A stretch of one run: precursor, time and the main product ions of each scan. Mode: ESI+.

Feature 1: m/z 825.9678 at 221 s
825.9680 100
822.0135 9
581.9325 4
823.0314 4
402.0403 3
469.9211 3
559.9104 2
694.9429 2
557.8191 2
390.9566 2
254.9243 2
693.9402 2
560.9869 2
571.1682 2
418.8134 2
708.6765 2
504.8739 2
583.6962 2
655.9892 2
583.9362 2
448.9103 2
353.2448 2

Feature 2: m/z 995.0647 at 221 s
922.0128 100
923.0042 28
549.0132 11
255.9185 11
558.9039 10
387.9300 9
477.4163 9
432.4645 9
661.0226 8
507.4973 8
760.5386 8
176.0609 8
725.8058 8
612.9178 7
634.7238 7
473.7475 7
843.7303 7
854.1398 7
766.7073 6
675.9572 6
776.7846 6
533.4966 6

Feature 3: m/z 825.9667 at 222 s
825.9686 100
823.0255 6
822.0187 4
460.9005 3
693.9455 3
206.0873 2
691.7626 2
733.3208 2
450.8398 2
737.1660 2
582.9255 2
538.8735 2
464.0385 2
581.9505 2
583.9186 2
673.0139 2
657.1871 1
823.1682 1
519.1672 1
504.5269 1
676.8972 1
510.9126 1

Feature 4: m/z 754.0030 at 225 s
711.9612 100
713.9543 33
712.9623 22
579.9328 10
707.9897 7
492.8938 6
231.0487 5
714.9564 5
714.0247 5
714.0917 5
191.9524 4
597.9493 4
355.9194 4
330.8342 4

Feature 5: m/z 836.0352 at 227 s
836.0344 100
807.9983 75
442.7185 14
589.5485 14
581.9785 12
353.0193 12
615.7905 11
423.0305 11
604.7137 10
287.0095 9
810.0132 9
709.8470 9
656.9643 9
465.1946 8
675.9698 8
538.8572 8
691.7465 8
327.9830 8
625.4576 8
722.8450 8
470.8102 8
364.9801 7

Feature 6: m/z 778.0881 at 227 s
693.9927 100
694.9879 19
374.9572 10
619.2531 10
479.9073 9
695.0378 8
679.0210 8
455.0536 8
406.8521 7
721.0529 7
546.9937 7
295.0369 7
374.8994 7
668.9750 6
695.9962 6
363.0979 6
374.0118 6
389.1819 6
732.7480 6
613.0705 6
453.0621 6
680.6477 6

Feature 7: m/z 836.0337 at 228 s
807.9903 100
836.0283 95
808.9907 19
554.2245 17
575.4118 16
242.9747 15
365.1819 15
502.6910 15
413.2611 14
503.8365 14
602.8875 14
725.0975 14
729.7834 14
659.0110 14
689.0923 13
380.9369 13
563.9712 13
655.9551 13
555.9046 12
254.8240 12
719.9443 11
545.9582 11

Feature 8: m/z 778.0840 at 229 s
693.9964 100
265.1381 14
328.9785 10
695.0108 10
498.7563 9
607.0182 9
546.9013 8
357.2245 8
470.0258 8
512.7739 8
321.0988 8
550.1241 8
473.2076 7
392.1335 7
562.9727 7
576.8604 6
679.0709 6
500.1521 6
521.7317 6
648.2036 6
659.1265 6
498.1777 6

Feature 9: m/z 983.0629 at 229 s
922.0067 100
923.0198 55
361.9055 13
924.9540 13
662.2491 11
473.9792 11
430.9529 10
793.7789 10
356.9837 9
931.7720 9
420.0424 9
726.9274 9
834.6776 9
532.9632 8
922.9164 8
944.0113 8
845.0192 8
769.8236 8
630.7530 8
872.0179 8
562.8459 7
586.0577 7

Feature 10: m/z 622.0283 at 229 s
622.0272 100
540.0012 57
332.9436 19
550.9235 19
370.9544 19
413.2516 17
620.2386 17
392.8978 16
298.7209 14
366.9553 13
357.2248 12
297.0263 11
436.9398 11
506.9613 11
404.8795 11
411.9005 11
460.8269 11
487.0041 11
426.9637 10
588.2698 10
583.9776 9
459.9570 9

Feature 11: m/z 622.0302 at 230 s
622.0228 100
540.0073 31
338.8422 11
541.0043 9
296.0979 9
468.0403 9
503.1399 8
415.9808 8
428.8274 8
428.7730 8
498.9251 8
378.9166 7
478.9789 7
439.0860 7
557.9500 7
375.7767 7
305.9851 7
475.0283 7
569.0358 6
441.1180 6
393.9742 6
565.2295 6

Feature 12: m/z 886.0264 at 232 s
843.9746 100
333.0597 61
681.0858 26
844.9707 20
684.0875 19
334.0615 14
355.0379 14
844.0873 14
486.4364 13
787.0930 12
699.5607 11
810.7690 11
660.1039 10
687.0931 10
362.2089 10
505.5888 9
843.1179 9
572.0121 8
527.1653 8
643.0961 8
679.0807 8
735.0680 7

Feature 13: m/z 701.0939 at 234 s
355.0455 100
333.0645 59
356.0503 19
335.0585 10
385.0530 10
334.0609 9
357.0487 8
347.0607 6
389.0471 5
526.0609 5
666.1193 5
312.0865 5
519.9691 4
663.0806 4
246.0744 4

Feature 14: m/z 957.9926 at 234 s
957.9882 100
333.0663 32
355.0425 27
553.9365 10
772.4930 10
391.8855 9
334.0671 9
583.1106 9
567.0102 8
333.1086 8
740.0427 8
919.3070 8
424.9355 8
698.0728 8
380.0471 8
756.0150 7
857.7944 7
733.0189 7
853.5613 7
901.8303 6
546.2248 6
665.0231 6

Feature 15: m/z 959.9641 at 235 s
957.9905 100
333.0627 15
355.0462 11
754.9529 7
777.4531 6
335.0648 6
356.0374 6
626.9482 6
719.0277 6
921.9749 6
596.0509 6
878.1844 6
499.8843 5
798.7764 5
772.1188 5
319.1555 5
513.7256 5
413.0133 5
776.8455 5
781.5337 5
823.0325 5
775.9846 4

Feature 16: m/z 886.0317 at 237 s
843.9793 100
333.0632 21
844.9871 14
278.0283 12
335.0682 12
710.4186 10
692.5529 9
350.1173 8
676.8239 8
683.4023 8
541.9810 8
629.0143 8
664.9075 8
826.9910 8
648.9341 7
711.9500 7
736.7704 7
575.7650 7
685.7922 7
799.0388 7
846.0043 6
694.9412 6

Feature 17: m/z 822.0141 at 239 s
822.0192 100
537.0198 18
267.1144 15
467.0044 15
296.9806 15
219.1687 15
579.9552 13
789.0792 12
307.2557 12
333.0597 12
388.9271 11
667.7651 11
341.0897 11
600.9932 11
367.0025 10
624.9453 10
553.7233 10
530.0475 10
536.9582 9
693.9487 9
622.7726 9
339.0077 8

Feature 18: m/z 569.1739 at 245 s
398.1262 100
291.0886 95
382.1303 26
357.0326 25
352.9339 23
280.9630 22
215.1308 20
420.0992 20
204.0385 19
328.9756 18
422.0583 17
263.1215 17
280.0946 17
318.1399 16
467.0707 16
293.0888 15
354.9169 15
565.8352 14
399.1343 14
295.0017 13
527.1661 13
196.0809 13

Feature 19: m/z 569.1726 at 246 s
291.0891 100
398.1290 55
279.0969 35
213.1185 35
277.0551 23
213.0947 20
292.0789 19
330.9013 19
339.2258 18
432.7563 18
195.0915 17
300.1446 17
404.8609 16
566.9560 16
205.0567 16
419.9066 15
560.6833 15
203.9929 14
338.7220 14
243.0727 13
260.1182 13
402.8293 13

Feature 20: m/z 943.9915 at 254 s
943.9877 100
442.4870 12
480.4819 12
498.4927 5
678.9946 5
380.4506 4
606.9261 4
690.3870 4
711.7698 4
451.9775 4
516.5077 4
668.7569 4
761.0137 4
550.9033 4
833.0033 4
448.9301 3
587.9105 3
725.6196 3
443.8950 3
385.2106 3
522.9287 3
662.8417 3

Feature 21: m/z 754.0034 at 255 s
711.9566 100
713.9533 28
714.9595 11
579.9458 7
712.9575 6

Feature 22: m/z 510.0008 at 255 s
395.4826 100
424.4778 49
254.0418 34
423.4806 29
376.4655 25
442.4965 22
381.1115 22
454.9351 22
415.0214 21
349.9556 21
438.1286 21
379.9278 19
432.4741 19
460.4949 19
507.4903 18
453.9893 17
447.3805 16
321.1237 16
388.7525 16
474.9340 15
451.9398 15
453.9621 14

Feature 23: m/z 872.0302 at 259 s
829.9813 100
414.0453 23
511.4635 20
468.9841 18
358.1566 17
393.8838 15
675.6923 15
721.8361 15
791.8088 14
343.0535 14
666.7794 13
698.9710 13
843.9805 13
759.1022 13
529.9056 12
593.0844 12
488.8782 12
660.5740 12
282.1314 11
747.7906 11
350.1310 10
559.9666 10

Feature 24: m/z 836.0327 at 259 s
808.0035 100
836.0346 76
666.4781 16
583.8721 14
550.9884 12
676.9904 11
808.9979 9
585.7151 9
593.7754 9
546.1628 9
470.0501 9
543.0035 7
609.9101 7
796.1158 7
610.7394 7
504.7079 7
833.3172 7
464.8582 6
736.8985 6
413.2643 6
732.0533 6
604.9125 5

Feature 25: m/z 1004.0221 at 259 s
943.9936 100
547.5211 14
922.0013 14
614.9505 12
842.5637 12
464.9460 11
699.0659 10
310.9326 10
654.1884 10
773.0265 9
613.8708 9
698.8743 8
225.1101 8
685.8083 7
573.0974 7
791.0867 6
640.9406 6
863.9262 6
948.7578 6
727.7280 6
944.9940 6
552.5070 6

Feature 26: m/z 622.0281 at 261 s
622.0266 100
540.0143 12
484.8744 12
340.7581 11
351.8671 10
500.8920 10
426.8731 10
469.9110 9
545.9311 9
343.9855 9
436.7215 8
429.1945 8
372.8227 7
454.9599 7
474.7695 7
541.9937 7
372.9830 7
496.8953 7
311.0429 7
522.9982 7
418.9955 7
210.0453 6

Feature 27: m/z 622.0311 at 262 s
622.0258 100
406.8855 16
352.9474 11
441.9300 11
260.0181 10
477.9912 10
358.1005 10
512.9966 10
385.1303 9
372.0360 9
347.0786 8
479.1535 8
473.8679 8
273.0220 8
396.8622 8
541.0016 8
549.0192 7
466.8625 7
564.6971 7
360.8669 7
411.1161 7
351.0474 7

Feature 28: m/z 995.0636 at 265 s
922.0142 100
923.0004 35
582.7793 12
923.0555 9
963.9064 9
293.1690 8
850.1762 8
280.0736 8
579.2327 8
922.0951 8
310.1962 8
682.7261 8
577.9490 8
813.9946 7
448.7655 7
634.5599 7
411.1556 6
339.0646 6
440.8769 6
673.0437 6
697.7514 6
610.9962 5

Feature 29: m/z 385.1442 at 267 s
198.1048 100
214.0948 98
200.1177 37
186.0352 19
215.1029 16
229.0509 14
319.1628 12
238.8831 12
326.0176 11
201.1181 11
369.1427 10
204.0405 10
206.9740 10
262.0586 10
274.9865 10
199.1284 9
359.2471 9
331.2162 9
249.0273 8
341.2298 8
288.0059 7
231.0932 7

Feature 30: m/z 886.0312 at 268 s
843.9849 100
844.9889 26
370.9496 15
711.7538 14
807.9949 12
521.2083 12
365.0926 12
523.6025 12
845.9781 11
810.9812 11
696.8411 10
846.9598 10
695.8021 10
631.7996 9
200.9010 9
669.7896 9
574.8865 9
546.6843 8
568.7610 8
742.1262 8
376.8866 8
322.0142 8

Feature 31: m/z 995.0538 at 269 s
922.0059 100
746.4601 13
871.8937 10
377.9512 10
558.8939 9
483.8426 8
923.0203 8
766.7867 8
580.7559 8
481.8481 8
295.1965 7
732.3845 7
443.7726 7
732.6311 7
924.0491 7
556.8781 6
704.9436 6
882.9250 6
556.9218 6
650.8968 6
896.0167 6
923.0952 6

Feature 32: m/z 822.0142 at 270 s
822.0043 100
469.9353 15
453.2834 14
622.4442 13
741.1653 13
397.7567 13
372.9519 13
587.1342 13
310.9933 13
406.2289 12
488.0598 12
702.9330 12
279.0165 11
470.1777 11
593.2651 11
655.8571 11
302.7359 11
403.9937 10
488.1625 10
583.8696 10
302.8934 9
352.1106 9

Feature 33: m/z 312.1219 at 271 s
312.1227 100
284.0878 32
240.1012 24
227.1969 18
285.1053 17
198.8517 16
284.1416 16
231.0491 14
212.0766 12
310.3096 7

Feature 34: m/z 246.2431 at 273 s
246.2445 100
228.2266 20
229.2328 12
229.1478 11
164.9834 7

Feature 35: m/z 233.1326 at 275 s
203.0865 100
218.1097 97
204.0911 68
205.0990 65
233.1299 62
178.0745 50
191.0848 44
217.0988 35
192.0924 33
191.1093 18
202.0844 18
219.1049 18
221.1307 14
206.1005 14
189.0731 13
207.1053 12
190.0762 10
219.1346 9
179.0757 8
187.0546 8
216.0904 8
221.0866 4

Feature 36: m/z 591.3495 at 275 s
278.1902 100
279.1926 23
233.1324 23

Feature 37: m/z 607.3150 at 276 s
278.1884 100
233.1314 27
280.1941 14
279.1937 13
205.1048 12
247.0846 10
336.8690 9
192.0862 8
179.0897 8
191.0912 8
445.9601 8
412.8659 7
235.1222 7
447.0833 7
426.9651 7
325.8480 6
204.0922 6
477.9249 6
414.0555 6
473.9153 6
234.1284 5
299.8413 5

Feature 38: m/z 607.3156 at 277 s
278.1902 100
279.1926 40
233.1289 30
218.1088 13
227.1451 13
274.9006 12
392.0495 9
399.8330 9
390.1462 8
534.3975 8
454.9697 8
374.8568 8
336.9155 8
420.9941 8
572.3107 8
450.9139 8
449.0467 8
271.0945 8
179.0798 8
335.1296 8
279.9128 7
421.8888 7

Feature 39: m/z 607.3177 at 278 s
278.1897 100
279.1912 65
344.1987 26
233.0598 24
462.9630 21
425.9348 17
449.0154 16
334.8721 16
375.6806 14
336.9467 14
523.1822 13
483.9293 12
416.7152 12
424.9404 11
448.9102 11
453.7814 11
216.8628 11
384.8597 11
233.1335 11
375.0640 11
340.2306 10
367.0408 10

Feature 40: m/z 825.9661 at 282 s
825.9682 100
822.0233 6
823.0250 4
414.9251 3
267.1285 3
644.4373 2
581.9244 2
661.9490 2
666.5140 2
693.9526 2
695.9276 2
628.3287 2
560.7296 2
656.9041 2
656.7550 2
644.9429 2
481.2914 2
652.7278 2
407.8967 2
489.0406 2
336.8201 2
482.9647 2

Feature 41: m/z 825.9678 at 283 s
825.9689 100
822.0054 7
327.9371 3
324.9427 3
289.9860 2
428.7545 2
353.9181 2
537.2482 2
526.9392 2
596.8440 2
433.9698 2
343.1928 2
637.1200 2
477.0672 2
735.9584 2
556.6326 1
746.7983 1
425.0055 1
674.9429 1
674.8160 1
693.9677 1
562.9255 1

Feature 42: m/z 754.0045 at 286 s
711.9504 100
713.9543 53
712.9683 14
579.9403 9
599.9346 6
714.9579 5
463.0152 5
337.1824 5
708.0104 5
712.0515 5
398.9565 5
338.0219 4
643.1111 4

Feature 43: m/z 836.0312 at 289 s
808.0023 100
836.0339 82
809.9876 16
703.1277 14
263.0471 13
448.9002 13
464.7763 13
712.9473 13
321.2334 12
476.3928 12
565.9641 12
758.8314 10
564.5584 10
604.8248 10
239.1573 10
600.8386 9
613.2183 9
562.9311 9
808.9778 9
683.4365 9
750.0733 8
534.5936 8

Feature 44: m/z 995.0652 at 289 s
922.0112 100
923.0171 62
576.8696 19
598.6332 18
741.4957 17
775.0599 17
333.4034 16
265.1375 16
633.7075 16
870.8030 16
246.9156 15
482.7098 15
715.2939 15
822.2028 15
495.5772 15
820.7877 15
561.9156 13
500.2908 13
674.7732 13
713.1307 13
726.9990 13
709.8884 13

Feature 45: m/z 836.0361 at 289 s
807.9980 100
836.0319 57
418.8838 11
523.9748 8
559.6171 7
271.0746 7
608.9715 7
675.9866 7
583.2046 7
219.0188 7
619.7399 7
808.9996 7
583.8806 6
669.7957 6
809.3101 6
413.2674 6
776.9059 5
678.8386 5
622.5934 5
555.1593 5
720.8678 5
780.3461 5

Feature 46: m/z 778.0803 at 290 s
693.9924 100
694.9985 26
733.9444 11
393.8049 9
297.1570 9
723.0377 8
608.7856 8
184.9858 7
446.7759 7
251.1256 7
394.8493 7
302.7446 7
550.1036 7
552.8095 7
196.9429 7
553.1878 7
514.8821 7
534.9926 6
736.0426 6
349.9741 6
619.8206 6
586.2355 6

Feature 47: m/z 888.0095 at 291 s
843.9817 100
844.9824 59
436.2458 18
396.1349 16
648.9514 15
415.1686 15
269.9815 14
236.1118 14
819.1680 14
570.8186 14
442.2495 14
376.9030 13
359.0555 12
610.7812 12
752.9773 12
230.0472 11
755.0917 11
582.8611 11
395.2337 11
726.5350 10
512.7635 10
808.9543 9

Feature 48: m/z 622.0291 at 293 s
622.0264 100
539.9954 31
377.0365 17
407.0150 15
468.8626 12
167.0334 11
364.8875 11
331.2362 11
415.9099 11
297.0643 11
490.9737 10
317.0043 10
541.9149 10
316.9835 10
397.9817 9
585.0417 9
542.9622 9
366.1307 8
339.1172 8
459.8887 8
584.0626 8
432.0208 7

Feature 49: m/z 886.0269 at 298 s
843.9878 100
389.0094 17
844.9860 16
706.9011 12
626.7421 11
490.8327 11
375.9769 11
498.9319 11
297.0755 10
728.9905 10
684.8758 10
285.9474 9
394.9941 9
602.9603 9
733.7479 9
420.6594 9
711.9526 9
512.7512 8
544.0254 8
658.8608 8
692.6340 8
764.8470 8

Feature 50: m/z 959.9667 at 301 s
957.9894 100
467.0160 10
335.0009 9
727.7622 8
468.7291 8
706.8410 7
584.7023 7
472.9164 7
667.0518 6
826.9896 6
438.9151 6
268.1884 6
789.1274 6
537.6659 6
713.9583 6
790.7222 6
234.9653 6
742.4520 6
274.0917 6
676.6029 6
507.4953 6
572.9297 5

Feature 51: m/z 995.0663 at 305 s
922.0232 100
923.0003 19
629.7854 13
750.9868 13
534.6556 11
675.9747 11
448.8925 9
354.9214 8
935.9713 8
561.6567 8
915.7753 8
362.9004 8
692.8544 8
754.7548 8
393.0680 8
547.8035 8
949.5869 8
812.6655 8
862.9767 8
650.7072 8
923.0556 7
796.3087 7

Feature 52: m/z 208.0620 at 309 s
184.1120 100
200.1113 76
179.0421 53
180.0790 42
177.0280 31

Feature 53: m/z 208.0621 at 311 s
188.2124 100

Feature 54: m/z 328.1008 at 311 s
328.1030 100
319.0971 92
268.0958 80
269.0938 35
286.1115 34
320.1045 28
313.1460 23
298.1769 20
305.7378 18
321.0894 17
319.7506 16
312.1147 16
266.1110 15
315.0387 15
294.8927 15
313.2086 14
212.1026 13
287.1076 13
326.0141 13
272.1773 11
295.1964 11
308.8470 10

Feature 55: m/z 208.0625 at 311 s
184.1100 100
196.5556 97
187.5497 60

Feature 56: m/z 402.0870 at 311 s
402.0868 100
384.0748 84
346.0994 33
385.0738 27
268.0968 27
328.0822 19
200.0357 19
316.0811 19
334.0947 14
335.0951 12
298.0799 12
304.9956 12
226.9718 12
400.3658 12
352.1056 11
392.0805 11
384.1321 11
323.2232 10
299.0816 10
310.0656 9
310.0952 9
346.9221 9

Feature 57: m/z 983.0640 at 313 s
922.0123 100
923.0060 23
924.0107 17
822.1304 14
331.1950 14
530.6863 11
807.8099 11
457.9014 10
301.1516 10
864.9507 10
872.9340 10
438.8310 9
620.9344 9
855.0706 9
608.9425 8
772.5266 8
931.9979 8
829.9948 8
720.9919 8
546.7579 8
765.3390 7
766.9371 7

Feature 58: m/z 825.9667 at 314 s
825.9684 100
637.1645 4
822.0108 4
608.2695 3
693.9760 3
645.5692 3
687.0234 3
643.9963 3
490.0299 3
796.9985 2
515.1813 2
787.6843 2
426.8244 2
819.5090 2
631.7172 2
708.7418 2
632.8376 2
663.0939 2
697.0505 2
186.9486 2
469.9127 2
767.0374 2

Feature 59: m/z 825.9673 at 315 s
825.9675 100
693.9527 5
823.0281 3
822.0040 3
494.2230 3
271.0797 3
538.8577 2
696.8346 2
272.8800 2
608.6960 2
623.8427 2
695.9489 2
768.4769 2
645.1334 2
490.9048 2
588.0051 2
348.9321 2
666.8817 2
581.9622 2
552.7987 2
322.0957 2
717.0883 2

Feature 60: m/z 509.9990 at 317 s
442.4828 100
507.5042 55
480.9937 46
433.9369 42
424.4797 40
262.9648 38
202.9029 36
498.4875 36
351.0688 36
378.9844 36
424.0170 34
282.9608 34
303.1843 33
317.8699 33
397.4855 32
406.1129 32
329.1083 31
382.9754 29
472.0269 28
336.9751 27
451.4893 27
308.7694 25

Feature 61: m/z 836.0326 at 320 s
807.9981 100
836.0345 62
361.9225 11
616.1083 10
808.9996 10
569.5684 9
774.9568 9
808.3586 9
576.0002 9
592.9997 9
471.6556 8
720.1652 8
327.0405 8
413.9722 8
586.7480 7
677.9951 7
226.8642 7
437.0775 7
396.9988 7
619.0208 7
644.7942 7
473.0649 6

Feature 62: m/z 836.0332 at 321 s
807.9949 100
836.0335 91
671.7394 19
809.0144 19
614.9426 14
793.9963 13
537.0024 12
675.9955 12
509.7752 11
651.0386 11
529.1223 10
535.1323 9
631.0371 9
417.0143 8
407.1568 8
448.9807 8
610.9286 8
289.9932 7
549.7744 7
655.9708 6
663.9977 6
715.1451 6

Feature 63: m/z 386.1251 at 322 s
229.1105 100
386.1301 46
230.1133 40
320.1470 20
215.0887 14
231.1271 12
371.2034 11
305.1315 11
285.1448 10
232.1234 8
257.0944 8
311.0714 8
299.0576 8
321.1485 8
214.0891 7
229.1534 7
288.9305 7
216.0984 7
186.0858 7
274.0505 6
202.0995 6
293.0652 6

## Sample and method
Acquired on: maXis
Sample: method: C18 reversed phase, ESI, maXis Q-TOF; run type: standard
Study: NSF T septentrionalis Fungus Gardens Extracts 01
